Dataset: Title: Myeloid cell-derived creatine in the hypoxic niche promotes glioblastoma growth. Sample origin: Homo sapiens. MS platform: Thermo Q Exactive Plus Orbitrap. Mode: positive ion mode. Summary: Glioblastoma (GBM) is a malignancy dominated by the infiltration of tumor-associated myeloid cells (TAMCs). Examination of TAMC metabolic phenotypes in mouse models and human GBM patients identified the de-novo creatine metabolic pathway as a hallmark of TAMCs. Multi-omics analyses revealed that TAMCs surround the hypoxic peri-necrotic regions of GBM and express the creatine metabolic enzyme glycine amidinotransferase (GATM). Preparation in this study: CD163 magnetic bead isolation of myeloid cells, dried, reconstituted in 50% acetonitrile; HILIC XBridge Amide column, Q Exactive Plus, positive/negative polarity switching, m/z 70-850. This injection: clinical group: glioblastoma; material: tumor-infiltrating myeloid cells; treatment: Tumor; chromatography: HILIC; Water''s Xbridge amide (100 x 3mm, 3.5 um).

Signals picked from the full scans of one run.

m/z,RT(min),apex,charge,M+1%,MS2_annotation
589.461,2.79,1.2e6,1,36,
580.424,2.79,7.3e5,1,31,
569.363,2.79,6.6e5,1,36,
675.259,2.79,5.2e5,1,36,
545.387,2.79,5.1e5,-,-,
628.193,2.79,4.9e5,1,56,
637.302,2.79,4.1e5,1,27,
547.458,2.79,3.4e5,-,-,
72.703,2.79,3.2e5,-,-,
695.545,2.83,1.0e6,-,-,
64.016,2.83,9.7e5,-,-,
547.403,2.83,3.7e5,-,-,
123.055,2.89,5.9e5,-,-,C6H6N2O [M+H]+
414.215,2.92,8.9e6,1,25,
409.280,2.92,1.3e6,-,-,
810.566,2.92,8.1e5,-,-,
407.301,2.92,5.6e5,-,-,
393.286,2.95,7.1e8,1,23,
768.536,2.95,1.3e8,1,47,
376.259,2.95,7.1e7,1,21,
789.466,2.95,1.1e7,1,54,
85.392,2.95,5.5e6,-,-,
751.509,2.95,4.9e6,1,53,
773.491,2.95,4.0e6,1,46,
85.391,2.95,2.9e6,-,-,
98.320,2.95,2.6e6,-,-,
85.504,2.95,2.4e6,-,-,
398.241,2.95,1.8e6,-,-,
85.502,2.95,1.0e6,-,-,
436.319,2.95,9.3e5,-,-,
84.064,2.95,7.8e5,-,-,
361.234,2.95,5.7e5,-,-,
87.718,2.95,4.2e5,-,-,
98.571,2.95,3.3e5,-,-,
87.716,2.98,3.1e5,-,-,
421.317,2.98,3.0e5,-,-,
434.312,3.04,1.8e7,1,24,C23H40N5O3+
83.060,3.04,1.4e7,-,-,
809.563,3.04,1.6e6,-,-,
343.189,3.04,6.7e5,-,-,
432.238,3.04,5.8e5,-,-,
811.568,3.04,2.6e5,-,-,
404.206,3.07,9.9e7,1,25,C22H30NO6+
445.233,3.07,2.6e7,1,26,
425.136,3.07,2.2e7,1,22,
387.180,3.07,2.0e7,1,24,
83.060,3.07,1.1e7,-,-,
267.123,3.07,8.9e5,-,-,
800.387,3.07,8.7e5,1,51,
121.065,3.07,5.3e5,-,-,
410.166,3.07,4.6e5,-,-,
350.255,3.10,5.4e6,1,19,
309.228,3.10,2.3e6,1,22,
114.066,3.10,1.8e6,-,-,
292.202,3.10,1.2e6,1,22,
118.086,3.10,6.7e5,-,-,C5H12NO2+
351.239,3.10,4.9e5,-,-,
228.196,3.10,4.0e5,-,-,
314.184,3.10,3.1e5,-,-,
81.045,3.14,4.9e6,-,-,
105.042,3.17,1.2e6,-,-,
116.071,3.17,9.7e5,-,-,
218.154,3.17,2.7e5,-,-,
79.990,3.20,3.0e6,-,-,
316.212,3.20,6.5e5,1,22,
420.201,3.23,5.1e5,-,-,
316.321,3.26,3.9e5,1,21,
114.066,3.33,1.8e6,1,5,
116.071,3.33,1.0e6,-,-,
288.290,3.33,7.5e5,1,17,
485.358,3.36,6.2e5,1,30,C26H49N2O6+
83.060,3.39,1.5e7,1,4,
81.045,3.39,5.9e6,-,-,
105.042,3.39,1.2e6,-,-,
118.086,3.39,7.0e5,-,-,C5H12NO2+
521.335,3.39,3.8e5,1,26,
243.183,3.39,3.4e5,2,24,
79.990,3.42,3.4e6,-,-,
90.055,3.42,1.4e6,-,-,
116.071,3.42,1.1e6,-,-,
83.060,3.45,1.4e7,1,4,
81.045,3.45,5.8e6,-,-,
84.064,3.45,6.7e5,-,-,
818.604,3.45,3.9e5,1,51,
794.604,3.48,1.7e6,1,48,PC O-38:5; C46H84NO7P [M+H]+
832.585,3.48,1.3e6,1,57,
830.569,3.48,9.5e5,1,55,
792.588,3.48,8.1e5,1,47,
834.599,3.48,7.2e5,1,41,
790.573,3.48,3.2e5,1,54,
808.583,3.52,5.1e6,1,48,
806.568,3.52,4.5e6,1,52,PC 38:6; C46H80NO8P [M+H]+
810.598,3.52,2.3e6,1,35,
768.588,3.52,1.5e6,1,47,
766.573,3.52,1.0e6,1,43,
804.552,3.52,6.4e5,1,41,
846.539,3.52,2.8e5,1,57,
782.567,3.55,1.2e7,1,49,
784.582,3.55,5.2e6,1,45,
786.598,3.55,2.0e6,1,49,
